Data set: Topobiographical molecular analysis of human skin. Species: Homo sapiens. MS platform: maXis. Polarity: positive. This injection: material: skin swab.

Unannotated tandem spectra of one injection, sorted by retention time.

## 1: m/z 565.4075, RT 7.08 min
102.067: 354
133.085: 514
177.111: 431
458.780: 333
534.890: 382
556.896: 3057
557.396: 1917
557.903: 493
559.373: 687
565.411: 10000

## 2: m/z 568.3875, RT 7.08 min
133.087: 2143
177.111: 1253
556.899: 2705
557.399: 2850
559.371: 1343
559.875: 1434
565.409: 10000
565.913: 9875
566.412: 4067
568.388: 9528

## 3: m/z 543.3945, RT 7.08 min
133.084: 1160
177.111: 517
337.105: 757
534.883: 5728
535.380: 2537
535.883: 620
536.383: 517
537.356: 1125
537.865: 723
543.397: 10000

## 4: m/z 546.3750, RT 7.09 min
133.084: 1772
337.099: 1822
534.882: 1970
535.380: 1686
535.887: 1710
537.362: 2317
543.396: 7781
543.897: 5689
544.396: 3246
546.376: 10000

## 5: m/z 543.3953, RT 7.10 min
133.086: 643
265.165: 390
337.105: 505
525.372: 396
534.882: 3223
535.385: 1560
535.880: 489
537.358: 1098
537.860: 648
543.399: 10000

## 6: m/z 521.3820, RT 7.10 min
124.081: 957
133.087: 1172
177.114: 875
221.132: 1006
512.867: 5825
513.370: 5000
513.872: 1699
515.345: 1650
515.848: 1254
521.384: 10000

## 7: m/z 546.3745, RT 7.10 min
133.085: 1674
337.101: 2582
534.884: 4513
535.385: 6792
537.358: 1605
537.863: 2767
543.397: 9537
543.899: 10000
544.397: 3839
546.377: 9980

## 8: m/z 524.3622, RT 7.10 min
133.084: 1483
512.870: 4617
513.368: 5083
513.874: 2556
515.348: 2599
515.852: 1864
521.382: 5915
521.884: 9458
522.387: 4024
524.363: 10000

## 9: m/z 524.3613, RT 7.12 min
133.084: 1622
512.870: 4955
513.375: 4392
513.872: 2434
515.349: 3105
515.849: 2998
521.382: 8133
521.885: 10000
522.386: 3598
524.364: 9615

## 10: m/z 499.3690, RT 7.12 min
133.085: 1742
221.137: 619
392.748: 907
482.349: 794
490.858: 8823
491.358: 4392
491.859: 1835
493.338: 3154
493.836: 1567
499.370: 10000

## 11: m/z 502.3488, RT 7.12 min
133.084: 3086
490.857: 7348
491.359: 7933
491.860: 4552
493.335: 6621
493.839: 4398
499.371: 8365
499.873: 7470
500.374: 3742
502.350: 10000

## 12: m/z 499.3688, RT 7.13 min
133.084: 1180
392.748: 515
482.345: 448
490.857: 10000
491.358: 2825
491.857: 1897
492.363: 670
493.335: 2201
493.838: 917
499.371: 9502

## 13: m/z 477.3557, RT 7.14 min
133.084: 1113
362.223: 781
373.712: 768
468.844: 10000
469.345: 7549
469.845: 1232
470.344: 768
471.321: 4900
471.822: 729
477.356: 6743

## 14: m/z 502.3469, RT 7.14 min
133.083: 2059
490.856: 9828
491.358: 8361
491.856: 2395
493.334: 6514
493.835: 3655
499.370: 9828
499.871: 10000
500.373: 4264
502.350: 7648

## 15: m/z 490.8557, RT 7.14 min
117.087: 1238
133.083: 1042
134.091: 1400
384.733: 1466
392.746: 2150
393.746: 1010
482.344: 2898
488.325: 1238
488.814: 1433
490.857: 10000

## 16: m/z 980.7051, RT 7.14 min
105.075: 782
205.102: 782
356.957: 884
423.255: 816
427.220: 782
538.272: 884
682.336: 782
865.811: 816
947.542: 816
980.714: 10000

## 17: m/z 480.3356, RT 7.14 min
133.085: 1616
468.844: 9638
469.346: 5871
469.845: 2301
471.322: 8506
471.823: 5337
477.357: 7044
477.859: 3872
478.362: 3156
480.334: 10000

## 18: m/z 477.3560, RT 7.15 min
133.085: 745
177.112: 982
362.223: 1381
370.731: 737
468.843: 10000
469.346: 6802
469.845: 1676
471.322: 3743
471.825: 2007
477.358: 7637

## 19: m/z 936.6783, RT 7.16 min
133.084: 461
155.088: 428
176.105: 411
285.282: 559
329.302: 625
365.139: 461
919.651: 559
933.613: 461
934.369: 576
936.682: 10000

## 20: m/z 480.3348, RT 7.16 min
133.087: 3217
362.228: 4497
468.844: 7991
469.347: 7850
469.849: 4669
471.323: 7369
471.823: 7991
477.354: 8507
477.859: 7091
480.334: 10000

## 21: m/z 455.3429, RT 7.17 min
340.207: 1866
351.199: 1353
438.314: 1276
438.817: 1042
446.831: 10000
447.332: 7417
447.832: 1338
449.309: 6284
449.809: 3220
455.346: 4976

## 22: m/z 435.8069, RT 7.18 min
265.164: 1494
329.186: 2747
424.820: 4219
425.316: 2263
425.818: 1626
427.298: 10000
427.797: 5229
433.335: 1956
433.838: 2000
435.808: 6680

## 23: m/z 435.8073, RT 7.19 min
133.086: 2341
318.697: 2405
329.185: 5220
329.697: 2595
424.820: 7407
425.318: 4683
427.295: 9336
427.796: 10000
433.334: 2595
435.806: 5698

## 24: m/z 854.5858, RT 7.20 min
147.098: 455
148.112: 455
184.071: 474
281.047: 601
300.079: 437
652.340: 492
849.633: 492
850.633: 1658
851.638: 692
854.589: 10000

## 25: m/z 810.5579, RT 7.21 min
117.068: 360
184.075: 471
276.108: 388
389.136: 346
737.313: 402
789.594: 415
790.585: 568
806.608: 2439
807.615: 1108
810.564: 10000

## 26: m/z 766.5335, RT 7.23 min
123.076: 272
189.057: 303
203.179: 261
409.294: 272
449.294: 397
745.551: 386
762.582: 951
763.582: 585
764.575: 386
766.536: 10000

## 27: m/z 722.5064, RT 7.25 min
178.113: 212
277.149: 204
319.195: 237
381.105: 319
392.430: 229
701.523: 335
718.562: 1185
719.557: 858
720.544: 237
722.509: 10000

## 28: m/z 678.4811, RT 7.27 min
163.076: 400
337.104: 6147
338.109: 1133
365.135: 10000
366.138: 2381
367.140: 481
674.529: 644
675.537: 1370
676.528: 391
678.484: 8861

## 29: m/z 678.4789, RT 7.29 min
337.102: 6948
338.108: 1958
339.107: 423
365.135: 10000
366.138: 1826
367.143: 531
429.211: 232
674.516: 232
675.540: 241
678.484: 888

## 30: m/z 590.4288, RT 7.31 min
207.126: 307
251.128: 319
260.125: 296
260.157: 273
270.187: 285
365.142: 319
571.456: 285
587.475: 341
588.477: 285
590.431: 10000

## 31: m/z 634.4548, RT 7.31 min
107.069: 2076
243.092: 2548
337.106: 2452
362.288: 2548
441.657: 3019
455.328: 2169
630.932: 2831
632.424: 2169
632.833: 2264
634.458: 10000

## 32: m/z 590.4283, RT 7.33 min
177.104: 1005
179.001: 1187
207.785: 1279
242.154: 1369
251.127: 1279
283.166: 1187
526.410: 1142
566.299: 1279
588.301: 1142
590.430: 10000

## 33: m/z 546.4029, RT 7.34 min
133.082: 1168
175.141: 1269
209.130: 1168
226.121: 1168
233.071: 1827
265.148: 1218
337.106: 4313
527.392: 2081
544.352: 1218
546.403: 10000

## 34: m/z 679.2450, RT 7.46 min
141.110: 200
337.103: 5327
338.107: 1552
365.135: 10000
366.137: 2544
367.136: 676
368.137: 217
677.463: 242

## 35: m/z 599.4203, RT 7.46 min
261.106: 2490
283.145: 1323
309.277: 5176
310.279: 1478
311.281: 1556
365.138: 6499
427.356: 1478
593.893: 1750
597.423: 2839
599.426: 10000

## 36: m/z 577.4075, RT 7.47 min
261.108: 3792
309.278: 7983
310.283: 2783
337.103: 6572
338.110: 1976
365.131: 4556
568.893: 2622
569.400: 2218
569.894: 2258
577.412: 10000

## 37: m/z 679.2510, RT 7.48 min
147.102: 215
171.120: 232
283.263: 267
293.898: 258
337.103: 5449
338.106: 1737
365.135: 10000
366.138: 2632
367.142: 404
677.444: 275

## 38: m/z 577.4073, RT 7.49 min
261.109: 2273
309.278: 8345
310.281: 3677
337.103: 10000
365.136: 8140
366.132: 1942
496.417: 4712
501.375: 2769
568.893: 3264
577.409: 10000

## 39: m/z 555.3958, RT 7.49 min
261.101: 1014
309.276: 9858
310.286: 1353
313.259: 1099
546.882: 3154
547.387: 986
547.884: 1240
549.363: 2028
549.865: 1295
555.395: 10000

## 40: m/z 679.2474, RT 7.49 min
193.122: 203
297.134: 211
311.306: 251
337.103: 4980
338.106: 1160
339.105: 284
365.135: 10000
366.141: 1833
367.140: 1184
368.138: 235

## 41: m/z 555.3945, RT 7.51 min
211.133: 911
309.278: 6401
310.282: 1663
479.390: 1093
546.887: 3372
547.380: 1777
549.372: 1025
549.861: 1458
550.366: 1139
555.398: 10000

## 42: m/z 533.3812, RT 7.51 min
309.278: 9077
310.279: 1087
337.106: 924
365.130: 1005
524.873: 1930
525.369: 1168
525.876: 1658
527.350: 1250
531.363: 1332
533.385: 10000

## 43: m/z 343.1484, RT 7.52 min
105.033: 4175
106.036: 930
107.036: 399
107.966: 474
110.062: 417
163.075: 10000
164.078: 1746
179.997: 360
242.897: 360
301.137: 474

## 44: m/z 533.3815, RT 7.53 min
261.107: 809
309.276: 10000
310.283: 2035
393.253: 853
524.875: 4683
525.370: 2275
525.869: 1488
527.353: 1707
527.839: 1356
533.384: 6631

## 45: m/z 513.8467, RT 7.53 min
309.278: 10000
310.282: 3196
349.181: 2057
502.857: 3259
503.357: 2373
505.329: 3196
505.830: 2373
511.373: 5508
511.874: 4778
513.847: 7280

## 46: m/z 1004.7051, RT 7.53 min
133.084: 2500
147.114: 851
255.141: 714
271.178: 687
309.279: 10000
310.287: 1428
457.736: 687
589.314: 742
987.670: 1071
1004.707: 9863

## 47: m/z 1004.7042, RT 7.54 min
129.060: 522
135.124: 471
167.084: 454
309.277: 6416
310.279: 454
311.091: 421
365.125: 1161
987.681: 757
988.695: 741
1004.709: 10000

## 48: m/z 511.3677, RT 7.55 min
133.086: 866
233.079: 892
309.279: 10000
310.277: 1417
502.853: 3779
503.357: 3098
503.859: 1181
505.331: 2966
505.829: 2598
511.366: 4463

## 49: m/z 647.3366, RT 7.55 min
142.939: 777
221.232: 725
295.218: 1010
337.103: 8213
338.112: 1010
365.144: 1683
485.727: 751
527.394: 1218
611.404: 1088
647.339: 10000

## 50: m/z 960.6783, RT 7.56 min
123.118: 226
134.092: 254
309.279: 4746
310.282: 734
337.100: 226
498.380: 226
774.269: 226
943.657: 371
944.666: 498
960.681: 10000

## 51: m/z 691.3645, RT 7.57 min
142.934: 1067
160.996: 867
163.107: 833
273.149: 900
309.122: 1166
381.097: 933
571.416: 1733
572.418: 1899
687.299: 833
691.367: 10000

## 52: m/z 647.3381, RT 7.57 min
119.007: 660
133.086: 712
237.066: 950
245.141: 712
337.103: 10000
462.235: 712
527.399: 818
528.395: 739
645.388: 765
647.341: 2954

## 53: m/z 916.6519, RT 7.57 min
238.802: 1007
309.277: 8057
310.280: 1925
319.933: 828
543.954: 917
675.989: 828
677.985: 863
789.981: 1888
899.625: 1511
916.656: 10000

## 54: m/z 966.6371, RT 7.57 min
122.081: 2500
130.074: 2600
166.080: 2799
167.087: 2700
177.122: 2500
509.343: 2300
685.346: 2400
808.688: 2500
871.406: 2500
966.636: 10000

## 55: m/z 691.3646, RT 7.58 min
195.136: 864
245.189: 771
337.103: 771
381.110: 1389
446.294: 833
538.826: 926
571.418: 2037
572.425: 1882
689.183: 833
691.365: 10000

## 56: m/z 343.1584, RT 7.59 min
92.055: 674
105.034: 8008
106.036: 1056
123.118: 645
163.075: 10000
164.079: 1847
165.150: 616
265.187: 645
303.141: 645
341.259: 997

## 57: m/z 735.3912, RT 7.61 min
167.146: 878
209.134: 840
355.876: 916
365.137: 1527
411.364: 1030
615.442: 2480
634.457: 1107
722.564: 916
733.497: 1298
735.392: 10000

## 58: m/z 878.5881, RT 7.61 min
310.276: 941
334.226: 588
507.296: 588
595.323: 1106
707.810: 588
728.406: 612
781.501: 588
875.637: 1576
876.619: 683
878.585: 10000

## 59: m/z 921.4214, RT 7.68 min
105.066: 7240
177.146: 8595
322.031: 3513
545.400: 5188
546.126: 3243
566.146: 5458
567.126: 3027
678.190: 10000
790.246: 3620
791.251: 3513

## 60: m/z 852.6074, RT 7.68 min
202.241: 3887
268.921: 3471
365.247: 9721
409.034: 3331
421.469: 3331
509.498: 10000
511.512: 3331
737.728: 3471
848.920: 5276
849.807: 5137

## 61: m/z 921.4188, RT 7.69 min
105.066: 5231
111.078: 2964
177.147: 10000
178.148: 3565
322.029: 3565
566.143: 3428
678.190: 7130
790.239: 8336
917.764: 3844
918.764: 3473

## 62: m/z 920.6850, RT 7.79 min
247.931: 2177
321.926: 4146
341.933: 2020
454.930: 2177
545.957: 2228
565.963: 5181
677.974: 5234
789.990: 5854
790.987: 2695
920.687: 10000

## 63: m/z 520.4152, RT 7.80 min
125.095: 3176
189.110: 1459
227.127: 8696
228.128: 2031
245.137: 9219
313.273: 10000
314.275: 2291
338.104: 1666
483.365: 6665
484.370: 2031

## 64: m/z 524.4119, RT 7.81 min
199.124: 2873
272.194: 3193
283.180: 4898
337.115: 4365
479.382: 4045
479.389: 3511
480.389: 2873
521.340: 6920
522.345: 4791
524.417: 10000

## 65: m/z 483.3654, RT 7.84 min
141.111: 453
171.101: 695
189.112: 550
227.128: 773
239.256: 278
435.369: 386
436.376: 531
480.386: 362
481.363: 399
483.368: 10000

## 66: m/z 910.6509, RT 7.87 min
165.129: 787
199.147: 820
225.126: 787
266.159: 787
285.166: 886
319.209: 820
837.324: 820
906.700: 1344
907.702: 2098
910.647: 10000

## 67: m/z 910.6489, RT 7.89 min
117.102: 465
222.135: 447
311.235: 429
389.249: 429
857.029: 447
906.702: 1413
907.529: 429
907.710: 841
908.704: 465
910.648: 10000

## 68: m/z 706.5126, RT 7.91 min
365.134: 10000
366.138: 1677
367.141: 314
686.541: 224
702.566: 300
703.563: 266
704.478: 224
706.517: 1559

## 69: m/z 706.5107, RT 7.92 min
163.075: 464
165.078: 285
176.092: 232
299.053: 263
365.136: 10000
366.135: 3003
367.138: 443
702.520: 242
704.579: 295
706.514: 1064

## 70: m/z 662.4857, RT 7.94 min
117.092: 1295
175.104: 1072
225.968: 1072
233.172: 1072
273.192: 1429
315.282: 1250
360.836: 1117
399.332: 1117
659.534: 2457
662.491: 10000

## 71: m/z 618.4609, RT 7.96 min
133.082: 1048
185.081: 974
227.126: 1310
299.063: 936
337.107: 1348
371.220: 936
411.352: 1385
588.228: 1011
616.441: 1048
618.461: 10000

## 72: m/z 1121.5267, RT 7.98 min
105.034: 1124
177.090: 2365
545.232: 930
599.280: 1376
745.344: 1124
799.385: 1705
800.402: 1085
1117.575: 930
1118.602: 1085
1121.529: 10000

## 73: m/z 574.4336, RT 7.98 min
222.141: 956
299.971: 916
337.106: 2470
338.111: 877
365.129: 1235
366.139: 2031
480.000: 916
517.729: 916
571.471: 1195
574.437: 10000

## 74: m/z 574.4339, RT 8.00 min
129.089: 4029
211.134: 3285
235.169: 3285
261.108: 8953
337.100: 6570
338.107: 7762
357.689: 3433
365.136: 6419
528.981: 3881
574.438: 10000

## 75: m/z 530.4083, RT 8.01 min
135.115: 549
159.077: 480
200.110: 480
211.090: 503
215.130: 526
242.144: 595
327.281: 618
365.140: 503
489.354: 503
530.411: 10000

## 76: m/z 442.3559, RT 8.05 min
116.947: 538
119.086: 478
135.115: 438
195.122: 458
235.093: 558
341.043: 458
353.274: 478
366.173: 438
439.333: 478
442.358: 10000

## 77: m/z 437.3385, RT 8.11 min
145.096: 1021
147.115: 721
150.100: 841
156.095: 751
195.120: 871
210.138: 721
225.161: 721
293.196: 751
419.369: 1231
437.340: 10000

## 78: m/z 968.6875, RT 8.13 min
173.157: 833
211.151: 800
232.200: 767
344.927: 900
365.131: 1134
441.360: 1000
652.126: 866
964.751: 2166
965.746: 1200
968.691: 10000

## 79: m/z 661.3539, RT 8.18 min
229.149: 900
313.271: 757
338.093: 818
365.136: 1002
421.355: 736
467.361: 1084
507.405: 1043
508.403: 613
541.413: 1227
661.361: 10000

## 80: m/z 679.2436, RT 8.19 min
133.089: 380
337.102: 5527
338.106: 1715
339.110: 407
365.135: 10000
366.138: 3909
367.140: 433
598.489: 619
676.458: 354
677.456: 336

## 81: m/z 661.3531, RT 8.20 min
177.109: 958
230.135: 886
323.818: 922
338.119: 922
468.376: 922
541.406: 2874
542.418: 1064
575.543: 1064
659.471: 1454
661.356: 10000

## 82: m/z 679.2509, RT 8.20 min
267.169: 216
337.104: 4910
338.108: 1316
339.111: 266
365.134: 10000
366.136: 2581
367.144: 237
598.484: 302
599.482: 295
603.442: 331

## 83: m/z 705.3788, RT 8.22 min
164.081: 237
343.153: 406
360.180: 312
365.135: 10000
366.136: 2415
541.404: 262
585.427: 1148
586.432: 462
605.462: 262
705.382: 3318

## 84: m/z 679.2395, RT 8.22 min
337.104: 7407
338.107: 926
339.105: 361
365.135: 10000
366.140: 3694
367.143: 439
598.486: 712
599.484: 546
603.442: 751
677.451: 604

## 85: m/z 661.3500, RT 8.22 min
143.105: 1418
321.130: 969
337.102: 1177
365.133: 1038
467.378: 1349
541.415: 2457
542.417: 2041
543.397: 1177
582.469: 1142
661.359: 10000

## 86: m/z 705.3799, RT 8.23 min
105.034: 309
163.075: 419
365.135: 10000
366.138: 1985
367.140: 215
497.396: 210
585.434: 1298
586.435: 210
587.438: 250
705.382: 3999

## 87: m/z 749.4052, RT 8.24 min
233.171: 818
239.083: 841
307.759: 750
356.780: 955
629.457: 2886
630.460: 1909
648.471: 1978
747.445: 750
747.523: 818
749.408: 10000

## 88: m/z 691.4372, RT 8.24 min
227.127: 10000
349.201: 3223
397.221: 9751
415.231: 9668
483.371: 4712
484.371: 4050
653.455: 7192
655.466: 3635
688.505: 3472
689.509: 3306

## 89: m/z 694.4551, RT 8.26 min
189.114: 746
233.177: 776
235.181: 687
299.730: 1373
337.111: 1403
353.075: 1373
383.102: 836
505.350: 865
692.479: 955
694.460: 10000

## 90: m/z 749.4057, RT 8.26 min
115.112: 1069
173.155: 1781
309.122: 738
365.127: 916
629.458: 3589
630.454: 1755
631.464: 1018
743.046: 1476
747.456: 1145
749.408: 10000

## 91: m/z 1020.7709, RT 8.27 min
115.109: 622
117.089: 746
172.966: 721
231.197: 746
315.028: 721
337.095: 945
347.277: 1318
365.143: 671
1018.697: 696
1020.782: 10000

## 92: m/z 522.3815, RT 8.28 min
173.152: 3743
214.155: 2564
510.887: 7589
511.393: 3333
511.893: 3385
513.370: 6052
513.868: 4667
519.409: 4360
519.903: 3385
522.382: 10000

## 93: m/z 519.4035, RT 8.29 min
115.110: 2137
117.089: 2646
173.152: 6694
231.194: 3359
243.175: 2341
510.890: 10000
511.396: 5317
511.892: 3105
513.370: 5776
519.405: 8550

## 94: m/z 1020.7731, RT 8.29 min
111.042: 333
115.111: 577
137.072: 320
173.154: 1051
183.104: 320
231.193: 654
368.295: 333
591.380: 410
1017.514: 513
1020.773: 10000

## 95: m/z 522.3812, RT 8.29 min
214.154: 3762
510.889: 5814
511.396: 9234
511.894: 4401
513.369: 5642
513.866: 6580
519.404: 7778
519.905: 6796
520.406: 2864
522.384: 10000

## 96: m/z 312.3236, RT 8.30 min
105.033: 637
106.034: 298
149.060: 2168
181.121: 312
259.177: 312
261.184: 271
277.218: 285
282.193: 298
295.190: 366
312.324: 10000

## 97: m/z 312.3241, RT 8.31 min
105.031: 801
121.099: 441
127.114: 501
141.983: 501
149.060: 1843
175.109: 501
251.196: 441
273.218: 481
294.180: 541
312.322: 10000

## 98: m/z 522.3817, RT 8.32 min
115.110: 2515
173.154: 5540
510.894: 4239
511.394: 5653
511.891: 2684
513.371: 6331
513.870: 4153
519.405: 2854
519.905: 3193
522.383: 10000

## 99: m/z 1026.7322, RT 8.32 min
286.013: 393
367.231: 462
370.940: 427
443.296: 393
1010.531: 547
1021.778: 2683
1022.774: 1658
1023.783: 855
1024.785: 393
1026.735: 10000

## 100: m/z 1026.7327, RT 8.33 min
242.859: 616
365.130: 663
1005.734: 640
1021.774: 1422
1022.775: 3293
1023.786: 1895
1023.860: 640
1024.717: 877
1024.782: 1043
1026.730: 10000
